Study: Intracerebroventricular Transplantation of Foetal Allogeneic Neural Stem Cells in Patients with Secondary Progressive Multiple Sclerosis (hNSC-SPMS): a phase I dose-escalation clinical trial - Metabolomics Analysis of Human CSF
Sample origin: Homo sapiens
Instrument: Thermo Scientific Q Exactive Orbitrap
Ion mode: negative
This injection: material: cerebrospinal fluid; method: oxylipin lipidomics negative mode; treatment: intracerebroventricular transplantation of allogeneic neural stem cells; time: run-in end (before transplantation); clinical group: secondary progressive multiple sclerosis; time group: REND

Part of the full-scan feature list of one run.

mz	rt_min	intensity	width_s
323.2205	5.80	3.1e4	2
493.3900	5.80	2.9e4	6
762.1317	5.80	2.8e4	2
433.0117	5.80	2.3e4	3
734.0955	5.81	2.1e5	2
613.5423	5.81	1.8e5	1
165.2609	5.81	1.7e5	3
447.0641	5.81	1.5e5	3
490.9970	5.81	1.5e5	4
756.1146	5.81	1.0e5	2
425.3637	5.81	6.1e4	2
447.3477	5.81	5.5e4	3
741.1177	5.81	4.9e4	2
521.4207	5.81	3.2e4	6
591.4627	5.81	3.0e4	5
587.5080	5.81	3.0e4	3
567.4634	5.81	2.7e4	6
519.4051	5.81	2.4e4	6
770.1316	5.81	2.3e4	2
403.3065	5.81	1.7e5	2
283.2643	5.81	1.5e5	2
357.0139	5.81	1.4e5	3
495.4058	5.81	8.5e4	2
639.5567	5.81	6.0e4	1
449.3637	5.81	4.4e4	3
573.4522	5.81	4.0e4	3
159.0402	5.81	3.8e4	11
575.4681	5.81	3.6e4	7
473.3635	5.81	2.8e4	3
491.3590	5.81	2.5e4	8
312.5055	5.81	2.4e4	2
685.1517	5.82	1.4e5	2
667.1414	5.82	1.3e5	4
686.1522	5.82	1.0e5	2
164.8207	5.82	9.0e4	4
687.1495	5.82	8.0e4	3
223.3759	5.82	6.4e4	3
239.4450	5.82	5.6e4	5
238.6767	5.82	4.7e4	2
133.0508	5.82	2.7e4	3
565.1089	5.82	2.6e4	4
721.1268	5.82	5.8e4	2
222.6826	5.82	5.4e4	2
100.9978	5.82	2.1e4	7
185.0923	5.82	2.1e4	2
793.1691	5.83	1.6e5	2
206.9962	5.83	3.9e4	5
579.0700	5.83	1.8e5	3
625.1486	5.83	1.5e5	2
715.1258	5.83	1.4e5	2
797.1268	5.83	1.3e5	3
761.1497	5.83	1.1e5	2
655.0673	5.83	8.7e4	2
283.0858	5.83	6.8e4	5
581.1044	5.83	4.9e4	1
565.0161	5.83	3.8e4	5
463.0591	5.83	2.7e4	2
501.3953	5.84	2.2e4	2
733.0653	5.85	1.9e5	3
699.0951	5.85	2.4e4	1
653.0860	5.86	2.6e5	5
657.1584	5.86	1.6e5	26
609.1538	5.86	3.3e4	1
641.0147	5.86	2.3e4	2
713.0542	5.86	4.2e4	2
779.1160	5.88	1.5e5	3
222.6792	5.88	3.9e4	2
283.2642	5.88	1.3e5	2
557.4572	5.88	4.2e4	2
369.3009	5.89	3.5e4	3
417.0713	5.89	2.0e4	5
719.1494	5.89	1.9e5	4
654.0865	5.89	1.6e5	5
752.1943	5.89	7.8e4	2
773.2060	5.89	5.9e4	2
767.2085	5.89	4.0e4	2
655.0865	5.90	1.2e5	5
563.1293	5.90	7.5e4	2
491.0898	5.90	5.2e4	3
769.1863	5.90	3.5e4	2
129.0317	5.90	2.5e4	4
567.0884	5.91	2.7e5	3
594.6288	5.91	3.9e4	3
579.1620	5.91	3.2e4	3
667.1417	5.91	1.1e5	3
727.1098	5.91	4.9e4	3
713.1470	5.91	3.1e4	2
203.0567	5.91	3.0e4	4
153.0295	5.93	2.4e4	68
449.3124	5.94	3.5e4	5
165.2609	5.94	2.4e4	7
240.0637	5.95	4.3e4	12
491.3593	5.95	4.8e4	6
745.5504	5.95	2.8e4	6
776.5450	5.96	3.0e4	5
114.0740	5.97	2.1e4	18
129.0318	5.97	3.5e4	6
164.8182	5.97	2.0e4	4
747.5663	5.98	7.2e4	6
795.5643	6.00	2.6e4	2
447.0640	6.00	2.0e4	10
465.3042	6.01	5.1e4	4
275.1514	6.04	2.1e4	8
122.0109	6.06	2.0e4	4
107.9951	6.10	2.2e4	10
157.0860	6.10	2.1e4	4
248.1040	6.10	2.1e4	15
177.0408	6.10	1.9e4	4
129.0320	6.11	4.1e4	11
244.1199	6.12	2.4e4	7
497.0926	6.14	2.3e4	17
226.1193	6.14	2.0e4	6
223.3759	6.16	2.2e4	3
142.0148	6.16	2.2e4	5
165.2613	6.16	2.1e4	4
151.0613	6.16	2.9e4	51
114.0183	6.16	2.3e4	44
256.1301	6.16	2.2e4	2
618.4772	6.17	5.6e4	4
129.0318	6.18	4.1e4	2
122.0109	6.20	2.1e4	12
120.0078	6.22	2.2e4	24
208.0973	6.22	2.0e4	14
189.0410	6.22	2.3e4	34
141.0546	6.22	2.1e4	19
129.0319	6.24	4.0e4	5
223.3758	6.24	2.1e4	2
201.0663	6.24	2.0e4	27
193.0724	6.24	2.0e4	6
294.1460	6.25	2.5e4	31
211.0728	6.25	2.2e4	15
263.1513	6.25	2.0e4	9
240.0637	6.26	5.4e4	9
251.1400	6.26	2.2e4	19
242.0553	6.27	2.0e4	17
225.1603	6.28	2.1e4	15
497.0927	6.28	2.0e4	8
228.0774	6.30	2.0e4	17
129.0318	6.31	4.1e4	3
174.0411	6.31	2.3e4	26
175.0252	6.32	2.2e4	12
245.9835	6.34	2.2e4	8
214.1083	6.34	2.2e4	10
168.0194	6.34	2.1e4	6
180.0561	6.34	2.0e4	10
171.1129	6.35	2.8e4	54
257.1042	6.35	2.0e4	20
263.1514	6.36	2.1e4	5
150.0741	6.37	2.1e4	8
253.1194	6.37	2.0e4	31
224.0933	6.37	1.9e4	7
129.0319	6.38	4.7e4	6
112.0754	6.38	2.0e4	4
154.0275	6.39	2.5e4	11
248.1040	6.39	2.3e4	15
267.1351	6.39	1.9e4	3
185.0713	6.40	2.0e4	17
226.0729	6.40	2.5e4	42
172.0381	6.40	2.1e4	4
257.1043	6.40	2.1e4	5
145.0585	6.40	2.1e4	7
223.0726	6.41	2.0e4	7
170.1177	6.42	2.2e4	20
245.9835	6.42	2.0e4	3
251.1401	6.42	2.0e4	8
113.0231	6.43	2.3e4	43
163.0696	6.44	2.2e4	12
226.1193	6.44	2.0e4	16
133.0142	6.45	2.1e4	5
142.0147	6.45	2.0e4	8
171.0431	6.45	1.9e4	4
168.0194	6.46	2.0e4	6
202.0728	6.46	2.3e4	17
174.0412	6.46	2.3e4	20
186.0301	6.47	2.2e4	12
172.0382	6.47	2.1e4	5
150.0741	6.47	2.0e4	4
215.0569	6.48	2.2e4	9
143.0477	6.48	2.1e4	8
225.0883	6.48	2.1e4	13
160.0616	6.48	2.0e4	3
186.0413	6.49	2.3e4	14
214.0617	6.50	2.3e4	17
180.0561	6.50	2.0e4	4
161.0585	6.51	2.3e4	22
202.1078	6.51	2.2e4	6
120.0271	6.51	2.4e4	40
122.0109	6.52	2.3e4	24
187.0505	6.53	2.5e4	42
117.0081	6.53	2.4e4	5
177.0409	6.53	2.1e4	15
184.0873	6.53	2.0e4	10
225.1603	6.55	2.5e4	23
251.1401	6.55	2.5e4	8
265.1557	6.55	2.5e4	17
212.1035	6.55	2.4e4	10
224.1035	6.55	2.4e4	35
245.9835	6.55	2.3e4	21
185.0712	6.55	2.0e4	3
116.9273	6.56	2.3e4	5
